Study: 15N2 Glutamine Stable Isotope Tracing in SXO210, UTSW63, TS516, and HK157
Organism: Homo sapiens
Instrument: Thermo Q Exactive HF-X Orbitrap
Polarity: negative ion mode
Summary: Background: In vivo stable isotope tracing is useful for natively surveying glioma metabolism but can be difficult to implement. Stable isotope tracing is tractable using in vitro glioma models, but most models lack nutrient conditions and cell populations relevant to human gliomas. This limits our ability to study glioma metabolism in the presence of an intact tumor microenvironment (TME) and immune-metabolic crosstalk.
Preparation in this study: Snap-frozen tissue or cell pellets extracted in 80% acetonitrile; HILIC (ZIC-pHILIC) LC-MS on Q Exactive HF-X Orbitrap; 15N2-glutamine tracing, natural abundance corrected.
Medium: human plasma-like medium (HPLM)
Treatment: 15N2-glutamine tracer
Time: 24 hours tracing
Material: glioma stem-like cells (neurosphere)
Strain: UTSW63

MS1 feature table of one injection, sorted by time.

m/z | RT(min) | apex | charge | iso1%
262.076 | 9.33 | 3.4e4 | - | -
426.077 | 9.33 | 3.4e4 | - | -
298.931 | 9.35 | 6.4e4 | - | -
166.996 | 9.35 | 6.3e4 | - | -
289.033 | 9.35 | 5.7e4 | - | -
94.998 | 9.35 | 4.3e4 | - | -
160.975 | 9.37 | 3.9e5 | - | -
103.003 | 9.37 | 2.2e5 | - | -
158.970 | 9.37 | 9.7e4 | - | -
137.996 | 9.37 | 9.1e4 | - | -
231.052 | 9.37 | 4.7e4 | - | -
73.041 | 9.37 | 4.0e4 | - | -
349.005 | 9.37 | 3.8e4 | - | -
187.986 | 9.39 | 4.2e5 | - | -
135.031 | 9.39 | 2.9e5 | - | -
170.960 | 9.39 | 2.3e5 | - | -
229.112 | 9.39 | 1.8e5 | - | -
229.042 | 9.39 | 1.0e5 | - | -
119.059 | 9.39 | 5.7e4 | - | -
96.977 | 9.39 | 5.4e4 | - | -
212.078 | 9.39 | 4.6e4 | - | -
155.037 | 9.39 | 3.9e4 | - | -
321.027 | 9.39 | 3.6e4 | - | -
270.942 | 9.39 | 3.5e4 | - | -
202.037 | 9.41 | 5.1e4 | - | -
267.003 | 9.41 | 4.9e4 | - | -
384.893 | 9.41 | 4.8e4 | - | -
283.054 | 9.41 | 4.7e4 | - | -
260.975 | 9.41 | 3.3e4 | - | -
203.023 | 9.41 | 3.2e4 | - | -
114.010 | 9.41 | 3.0e4 | - | -
230.045 | 9.43 | 2.8e5 | 1 | 10
159.031 | 9.43 | 4.5e4 | - | -
341.923 | 9.43 | 3.5e4 | - | -
162.960 | 9.43 | 3.2e4 | - | -
358.880 | 9.43 | 3.0e4 | - | -
102.064 | 9.45 | 1.1e5 | - | -
456.857 | 9.45 | 5.4e4 | - | -
282.957 | 9.45 | 5.1e4 | - | -
139.975 | 9.45 | 4.1e4 | - | -
95.986 | 9.45 | 3.6e4 | - | -
228.984 | 9.47 | 1.5e5 | - | -
356.898 | 9.47 | 7.2e4 | - | -
93.009 | 9.47 | 6.0e4 | - | -
215.021 | 9.47 | 3.5e4 | - | -
89.026 | 9.47 | 3.3e4 | - | -
182.964 | 9.47 | 3.2e4 | - | -
119.947 | 9.47 | 3.0e4 | - | -
236.988 | 9.49 | 3.7e5 | - | -
224.839 | 9.49 | 6.8e4 | - | -
140.986 | 9.49 | 5.1e4 | - | -
143.991 | 9.49 | 4.9e4 | - | -
168.948 | 9.49 | 4.8e4 | - | -
211.964 | 9.49 | 4.7e4 | - | -
263.012 | 9.49 | 4.3e4 | - | -
154.966 | 9.49 | 4.0e4 | - | -
280.903 | 9.49 | 4.0e4 | - | -
229.066 | 9.49 | 3.4e4 | - | -
314.965 | 9.51 | 1.2e5 | - | -
235.991 | 9.51 | 8.2e4 | - | -
101.042 | 9.51 | 4.1e4 | - | -
94.963 | 9.51 | 3.7e4 | - | -
202.026 | 9.51 | 3.4e4 | - | -
71.014 | 9.53 | 1.1e5 | - | -
199.969 | 9.53 | 8.9e4 | - | -
96.977 | 9.53 | 5.0e4 | - | -
241.217 | 9.53 | 4.7e4 | - | -
114.936 | 9.53 | 4.6e4 | - | -
156.944 | 9.53 | 4.4e4 | - | -
110.007 | 9.53 | 3.4e4 | - | -
210.007 | 9.55 | 2.6e5 | - | -
587.029 | 9.55 | 2.0e5 | 1 | 18
566.044 | 9.55 | 1.4e5 | 1 | 20
624.985 | 9.55 | 6.6e4 | - | -
116.928 | 9.57 | 2.0e5 | - | -
241.012 | 9.57 | 7.6e4 | - | -
603.003 | 9.57 | 6.3e4 | - | -
609.011 | 9.57 | 5.5e4 | - | -
185.154 | 9.57 | 3.0e4 | - | -
259.022 | 9.59 | 1.6e5 | - | -
362.906 | 9.59 | 6.2e4 | - | -
125.024 | 9.59 | 3.3e4 | - | -
182.997 | 9.61 | 3.9e4 | - | -
178.934 | 9.61 | 3.7e4 | - | -
194.997 | 9.61 | 3.5e4 | - | -
180.952 | 9.63 | 5.7e4 | - | -
141.048 | 9.63 | 4.2e4 | - | -
169.031 | 9.63 | 4.0e4 | - | -
173.001 | 9.63 | 3.6e4 | - | -
145.999 | 9.63 | 3.1e4 | - | -
139.999 | 9.64 | 2.5e5 | - | -
232.979 | 9.64 | 2.2e5 | - | -
172.953 | 9.64 | 3.8e4 | - | -
141.013 | 9.64 | 3.1e4 | - | -
116.928 | 9.66 | 2.7e5 | - | -
236.918 | 9.66 | 1.1e5 | - | -
146.966 | 9.66 | 5.7e4 | - | -
339.927 | 9.66 | 4.5e4 | - | -
248.057 | 9.66 | 4.1e4 | - | -
275.088 | 9.68 | 1.1e5 | - | -
